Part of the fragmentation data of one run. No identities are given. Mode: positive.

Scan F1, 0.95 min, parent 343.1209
Product m/z  Abundance
133.021  18
150.008  14
157.087  13
173.046  11
189.047  13
191.060  31
209.021  34
209.066  25
227.041  100
229.037  10
229.068  10
245.048  17
295.013  12
299.071  14
307.142  82
341.224  16
341.264  17
343.117  36

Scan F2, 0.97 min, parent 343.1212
Product m/z  Abundance
157.081  13
173.054  12
189.052  22
191.059  39
207.059  19
209.021  15
210.039  15
227.037  100
229.031  12
229.071  14
231.109  13
245.166  16
247.040  20
251.119  13
307.142  100
326.023  12
327.193  13
343.117  44

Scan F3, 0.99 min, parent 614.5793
Product m/z  Abundance
115.007  19
154.072  100
171.031  39
227.930  19
307.140  67
319.938  17
344.934  19
345.009  24
355.070  24
363.098  21
414.258  22
453.944  28
472.121  24
483.257  21
547.540  60
548.029  24
550.873  23
556.525  51

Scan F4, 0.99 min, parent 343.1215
Product m/z  Abundance
105.037  23
116.055  21
157.082  34
173.051  18
173.082  20
176.080  19
191.061  77
207.072  18
209.067  83
210.078  53
225.085  26
227.033  75
229.138  19
245.050  27
281.067  23
307.140  100
325.172  19
343.121  50

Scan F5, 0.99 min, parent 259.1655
Product m/z  Abundance
95.086  21
157.090  15
157.118  7
158.086  10
158.113  12
173.053  12
187.144  16
191.058  15
219.058  15
220.063  22
221.159  13
237.067  22
241.039  7
243.171  15
243.256  4
259.163  100

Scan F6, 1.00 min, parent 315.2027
Product m/z  Abundance
98.061  17
119.029  19
149.063  22
157.084  22
179.066  14
197.023  18
197.071  14
229.065  19
235.115  18
241.216  16
281.152  20
282.159  16
293.164  23
294.155  15
298.179  100
299.176  34
313.121  28
313.305  13

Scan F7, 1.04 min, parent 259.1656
Product m/z  Abundance
91.055  8
141.107  12
150.137  9
154.087  8
157.086  9
158.119  8
165.048  8
171.981  8
178.935  7
183.116  9
189.046  8
209.070  14
215.182  4
219.057  10
237.061  6
241.139  15
242.156  6
259.165  100

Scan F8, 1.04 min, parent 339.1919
Product m/z  Abundance
118.065  8
146.064  8
156.083  9
157.080  9
164.070  7
183.078  3
188.071  100
188.136  3
189.071  7
189.174  3
205.097  73
206.093  22
230.133  5
310.945  11
318.901  6
337.093  6
337.306  7

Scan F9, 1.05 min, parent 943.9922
Product m/z  Abundance
115.883  2
157.083  5
309.139  5
395.483  12
516.997  7
584.960  5
590.731  6
629.400  7
641.036  6
664.138  2
752.753  6
772.479  7
791.867  9
824.052  5
836.592  2
923.030  3
943.996  100

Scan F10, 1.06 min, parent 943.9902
Product m/z  Abundance
117.992  2
157.085  18
250.058  6
322.963  13
584.945  6
624.020  8
655.323  7
694.662  3
718.725  1
762.990  5
808.948  6
929.607  2
943.992  100

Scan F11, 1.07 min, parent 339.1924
Product m/z  Abundance
146.061  11
154.087  9
159.092  20
160.919  8
170.058  8
187.100  7
188.073  76
189.070  7
204.070  7
205.095  100
205.153  9
219.081  7
222.092  8
241.156  8
258.126  10
321.173  11
337.100  17
337.243  8

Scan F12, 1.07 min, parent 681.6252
Product m/z  Abundance
154.073  81
166.029  17
247.932  19
308.147  36
321.930  20
351.937  18
368.944  12
387.130  17
400.460  24
461.523  14
547.531  100
548.021  57
549.056  18
557.023  37
557.549  12
618.388  13
639.118  17
677.969  24

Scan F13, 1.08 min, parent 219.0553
Product m/z  Abundance
105.035  6
117.092  38
131.008  40
151.021  8
154.076  61
155.036  14
155.068  22
158.084  36
174.050  7
189.042  22
191.068  38
192.075  17
195.012  32
204.097  29
205.038  5
207.059  27
209.077  51
219.057  100

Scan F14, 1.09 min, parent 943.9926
Product m/z  Abundance
157.086  19
159.084  8
410.470  5
507.504  6
605.046  8
645.474  8
684.706  4
715.333  11
718.809  7
756.830  7
799.143  2
826.741  6
879.762  7
943.985  100

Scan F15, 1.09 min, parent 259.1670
Product m/z  Abundance
95.086  12
125.096  5
157.083  4
158.115  8
159.122  8
181.109  9
208.050  10
209.065  5
220.057  7
225.155  9
234.947  6
237.069  29
238.065  4
239.074  5
241.010  6
241.166  10
247.183  7
259.164  100

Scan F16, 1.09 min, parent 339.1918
Product m/z  Abundance
116.086  4
146.062  40
147.070  17
159.090  6
169.147  7
188.069  89
189.075  30
205.096  100
205.135  10
206.099  46
209.026  3
234.075  20
235.872  14
253.116  8
320.962  5
337.085  11
337.134  12

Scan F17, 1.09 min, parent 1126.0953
Product m/z  Abundance
146.058  5
160.096  5
188.070  36
189.076  11
205.098  100
206.113  9
207.104  8
453.945  4
462.009  4
638.465  7
720.984  4
778.608  5
896.349  5
909.824  4
922.012  23
923.003  7
924.022  5
946.208  4

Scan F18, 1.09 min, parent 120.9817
Product m/z  Abundance
84.962  100
85.963  23
102.968  29

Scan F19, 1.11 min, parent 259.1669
Product m/z  Abundance
137.963  11
157.083  5
158.123  17
191.071  7
200.988  11
207.068  7
209.067  17
219.055  9
230.137  10
237.078  14
241.153  6
259.165  100

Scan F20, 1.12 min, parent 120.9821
Product m/z  Abundance
78.988  24
84.960  100
97.027  25
102.969  63
118.042  13
120.982  62

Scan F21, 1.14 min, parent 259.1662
Product m/z  Abundance
95.086  18
123.081  7
158.115  18
159.096  8
159.123  25
173.048  7
203.031  6
214.948  19
219.976  9
232.017  8
241.157  20
248.937  13
259.166  100

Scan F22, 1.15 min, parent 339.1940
Product m/z  Abundance
115.959  4
117.093  22
146.061  18
147.064  6
157.085  16
170.060  16
188.072  85
190.221  5
205.101  100
222.088  18
269.232  16
277.015  12
285.228  27
317.159  14
321.018  18
337.110  59
337.277  17

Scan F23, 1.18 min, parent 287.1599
Product m/z  Abundance
112.114  18
157.081  25
158.121  20
204.063  11
212.131  18
223.147  100
241.032  51
259.046  30
268.102  12
269.154  90
269.201  24
270.130  15
270.156  17
274.766  6
285.274  12

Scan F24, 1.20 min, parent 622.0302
Product m/z  Abundance
243.942  4
248.919  7
289.944  4
309.955  6
311.854  4
311.943  6
331.960  4
375.959  5
391.972  5
393.974  13
409.873  5
412.934  4
438.349  6
455.990  6
489.459  5
540.001  5
558.011  6
622.027  100

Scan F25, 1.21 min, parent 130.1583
Product m/z  Abundance
99.532  16
115.547  17
117.101  16
118.544  16
130.162  100

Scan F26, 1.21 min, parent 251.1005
Product m/z  Abundance
136.955  21
147.028  16
165.046  19
175.132  14
186.937  15
198.921  13
198.974  12
205.067  37
216.934  12
223.076  14
234.952  100
251.097  68

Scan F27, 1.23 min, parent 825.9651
Product m/z  Abundance
254.924  9
263.903  25
265.900  11
339.900  10
356.407  9
391.937  9
429.022  11
465.970  9
469.934  13
523.976  10
555.824  8
610.820  10
610.923  11
634.968  10
642.957  10
693.958  19
716.444  18
825.965  100

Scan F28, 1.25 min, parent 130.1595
Product m/z  Abundance
90.945  11
93.956  14
113.058  15
123.088  12
130.161  100

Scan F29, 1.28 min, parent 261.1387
Product m/z  Abundance
132.079  44
132.104  67
157.090  43
170.967  39
198.115  77
209.075  47
210.990  68
219.029  36
219.054  40
237.061  56
237.945  39
238.069  35
242.947  34
243.014  46
243.099  44
244.119  100
245.064  34
245.135  43

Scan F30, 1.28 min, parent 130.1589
Product m/z  Abundance
106.512  16
130.159  100

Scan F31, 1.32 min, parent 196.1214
Product m/z  Abundance
136.070  18
137.073  6
139.050  39
151.099  29
156.960  34
174.972  21
176.980  100
177.049  31
177.972  24
179.080  16
192.990  34
194.199  19

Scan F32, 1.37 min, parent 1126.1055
Product m/z  Abundance
170.040  8
188.074  39
190.076  6
201.047  9
203.056  6
205.097  100
205.184  9
206.107  17
295.932  6
554.199  4
617.612  7
633.865  10
662.317  5
751.843  5
888.905  4
922.006  51
923.022  16
1047.303  4

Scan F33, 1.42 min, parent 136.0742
Product m/z  Abundance
100.934  27
116.973  24
136.074  100

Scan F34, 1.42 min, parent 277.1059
Product m/z  Abundance
153.120  11
157.121  12
175.002  4
191.052  9
219.067  9
226.021  4
234.953  21
236.949  9
237.064  17
248.943  11
249.094  6
252.966  9
258.035  7
259.052  7
262.989  12
266.995  6
275.268  8
277.105  100

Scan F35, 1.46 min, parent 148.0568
Product m/z  Abundance
78.020  21
105.038  35
107.049  14
129.972  17
135.048  27
139.053  100
148.059  6

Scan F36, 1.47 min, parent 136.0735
Product m/z  Abundance
91.052  16
106.042  11
118.939  9
136.074  100

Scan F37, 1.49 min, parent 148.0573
Product m/z  Abundance
114.049  55
126.039  18
130.021  35
133.018  44
133.987  48
139.053  75
148.056  100

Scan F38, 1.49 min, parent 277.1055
Product m/z  Abundance
149.026  11
157.087  10
170.060  15
209.070  14
213.923  8
228.017  13
230.932  12
237.066  9
241.074  9
248.941  3
251.063  17
251.078  13
258.920  5
260.914  11
266.951  13
267.946  8
275.251  17
277.105  100

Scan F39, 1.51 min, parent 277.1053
Product m/z  Abundance
141.991  6
155.924  9
159.092  12
169.193  8
171.034  8
191.025  8
194.907  7
230.946  7
234.952  6
242.946  10
249.082  6
249.941  7
251.077  10
252.928  7
258.039  8
266.948  6
270.973  6
277.104  100

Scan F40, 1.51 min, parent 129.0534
Product m/z  Abundance
87.028  99
94.016  18
96.031  100

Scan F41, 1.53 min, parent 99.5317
Product m/z  Abundance
81.072  80
88.025  73
97.028  100

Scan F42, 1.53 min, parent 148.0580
Product m/z  Abundance
84.960  34
95.026  26
96.033  32
105.039  47
114.044  22
123.964  22
139.050  100
148.056  57

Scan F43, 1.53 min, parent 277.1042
Product m/z  Abundance
149.026  8
188.975  10
194.913  6
208.884  12
237.075  9
245.928  2
249.939  8
252.750  4
257.969  12
259.140  2
277.104  100

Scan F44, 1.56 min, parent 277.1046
Product m/z  Abundance
115.084  8
139.048  9
149.027  6
167.024  9
194.910  7
212.927  7
214.147  7
231.048  6
237.067  6
252.965  5
253.111  7
253.959  6
257.250  8
259.054  8
259.248  5
261.081  7
266.953  8
277.106  100

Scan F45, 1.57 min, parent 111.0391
Product m/z  Abundance
88.025  45
90.526  22
97.032  24
98.512  100
99.528  30
100.423  3
101.522  23

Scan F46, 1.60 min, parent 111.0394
Product m/z  Abundance
90.526  31
99.533  100

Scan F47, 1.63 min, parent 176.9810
Product m/z  Abundance
115.035  19
125.004  57
133.980  49
140.959  24
157.977  27
158.970  23
167.023  39
173.028  27
174.983  30
176.984  100

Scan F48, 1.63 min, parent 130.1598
Product m/z  Abundance
99.510  2
130.161  100

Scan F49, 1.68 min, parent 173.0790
Product m/z  Abundance
118.069  14
138.965  20
146.086  23
148.042  23
149.939  24
150.008  12
162.010  24
173.082  100

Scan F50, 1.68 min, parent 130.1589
Product m/z  Abundance
113.060  11
130.158  100

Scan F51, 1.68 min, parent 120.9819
Product m/z  Abundance
79.015  16
84.960  100
88.023  39
97.029  27
102.968  90

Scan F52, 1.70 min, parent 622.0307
Product m/z  Abundance
225.938  6
226.923  4
227.901  7
245.081  5
262.131  5
287.943  5
296.940  4
331.959  7
371.337  9
371.959  5
388.973  5
392.834  4
468.651  6
477.144  6
487.340  6
540.000  12
558.027  4
622.031  100

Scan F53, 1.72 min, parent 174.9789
Product m/z  Abundance
87.040  79
106.990  78
115.009  100
133.015  88
138.961  73
154.052  38
158.000  69

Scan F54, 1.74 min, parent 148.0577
Product m/z  Abundance
102.969  30
122.085  27
126.042  100
129.959  22
139.054  56
148.056  6

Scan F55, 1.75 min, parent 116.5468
Product m/z  Abundance
98.059  100

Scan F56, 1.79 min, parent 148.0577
Product m/z  Abundance
88.960  8
105.039  14
139.052  100
139.172  3
140.052  9
148.059  24

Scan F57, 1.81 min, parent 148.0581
Product m/z  Abundance
84.951  11
105.038  18
110.100  3
117.038  31
118.997  11
126.040  25
130.007  17
134.978  16
139.051  100
139.911  9
140.103  3
145.014  5
148.059  51

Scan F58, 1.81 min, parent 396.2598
Product m/z  Abundance
89.055  19
123.080  29
133.087  19
158.117  100
179.071  20
195.126  16
197.047  20
239.150  48
240.153  23
306.879  17
307.106  15
308.108  15
310.367  22
313.110  17
348.860  19
351.128  17
373.255  37
396.254  41

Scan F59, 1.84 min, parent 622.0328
Product m/z  Abundance
171.089  4
226.917  4
248.985  4
271.932  4
311.955  4
331.951  4
333.952  5
351.983  4
393.977  11
415.971  5
435.950  5
477.986  4
494.118  9
543.157  5
558.029  4
562.769  6
620.255  5
622.029  100

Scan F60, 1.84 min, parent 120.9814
Product m/z  Abundance
84.960  100
84.976  13
102.970  100
120.983  9

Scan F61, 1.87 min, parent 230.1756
Product m/z  Abundance
95.085  18
112.110  25
140.116  10
149.910  9
155.071  9
167.123  12
188.131  11
213.083  7
230.179  100

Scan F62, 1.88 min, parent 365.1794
Product m/z  Abundance
134.094  8
141.069  4
151.096  6
159.036  6
232.122  5
243.096  7
249.149  7
263.888  6
264.073  3
268.935  6
302.888  5
346.917  4
363.319  7
365.179  100

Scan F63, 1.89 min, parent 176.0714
Product m/z  Abundance
119.003  30
135.945  28
146.960  20
154.064  30
161.057  23
176.074  100

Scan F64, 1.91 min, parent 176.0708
Product m/z  Abundance
98.976  10
101.001  7
132.041  7
136.073  3
138.959  9
145.056  2
154.055  40
155.134  1
156.969  16
157.973  9
158.004  17
158.065  1
158.967  11
159.970  2
163.027  6
176.073  100

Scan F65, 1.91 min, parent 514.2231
Product m/z  Abundance
91.053  51
148.060  88
217.081  80
235.091  79
263.083  48
267.112  47
282.123  48
310.104  57
328.135  49
363.148  53
398.679  48
409.173  53
431.238  47
441.199  100
449.421  51
496.715  49
505.211  59
505.718  78

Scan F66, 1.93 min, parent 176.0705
Product m/z  Abundance
99.043  20
100.998  7
125.004  60
132.036  2
133.092  4
138.963  13
154.058  71
158.004  16
176.071  100

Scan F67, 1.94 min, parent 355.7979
Product m/z  Abundance
130.047  37
137.039  34
177.074  37
183.109  35
228.074  55
261.061  43
275.094  50
298.161  38
300.099  39
306.089  32
316.119  39
326.125  53
330.168  42
336.884  93
337.163  35
350.136  94
354.115  97
355.793  100

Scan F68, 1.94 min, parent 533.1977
Product m/z  Abundance
162.067  37
204.075  41
234.161  37
235.059  44
251.027  35
290.045  33
323.117  100
423.655  42
468.204  35
468.663  53
471.994  31
482.012  39
508.807  37
511.019  33
512.020  43
525.933  33
530.559  35
533.201  75

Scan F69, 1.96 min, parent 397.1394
Product m/z  Abundance
135.011  3
136.074  5
166.086  4
171.027  3
175.027  7
187.109  3
201.038  3
207.057  3
219.055  8
240.982  3
251.075  3
263.080  9
307.105  12
310.944  4
351.133  100
352.136  28
353.142  6
395.195  5

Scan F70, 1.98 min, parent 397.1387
Product m/z  Abundance
185.092  2
193.018  3
207.052  3
219.059  7
221.074  2
237.075  3
245.069  3
263.082  8
279.011  3
307.109  19
308.116  4
333.116  4
351.090  5
351.135  100
351.836  2
352.141  13
353.132  5
359.132  2

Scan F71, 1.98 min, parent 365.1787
Product m/z  Abundance
123.082  24
216.061  19
230.179  24
234.873  17
235.038  19
263.084  15
264.074  23
335.211  19
345.115  24
349.234  8
349.263  16
359.068  16
361.244  5
363.318  20
365.176  100

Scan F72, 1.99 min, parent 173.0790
Product m/z  Abundance
94.895  18
113.063  22
120.977  12
138.982  13
156.985  37
171.112  13
173.077  100

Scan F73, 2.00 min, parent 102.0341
Product m/z  Abundance
84.960  100
99.533  40

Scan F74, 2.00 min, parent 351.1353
Product m/z  Abundance
115.050  16
188.067  12
216.017  13
232.115  16
263.086  27
268.869  16
270.111  11
308.872  14
324.760  12
325.893  14
328.063  16
331.230  19
332.882  20
333.018  29
334.300  11
334.997  10
349.180  15
351.135  100

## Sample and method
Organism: Homo sapiens
Acquired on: maXis
Clinical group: healthy
Method: C18 reverse phase, ESI positive, maXis
Material: facial skin swab
Extract: ethanol-water 1:1
Study: Shiseido skin samples
Keywords: skin, beauty products
Accession: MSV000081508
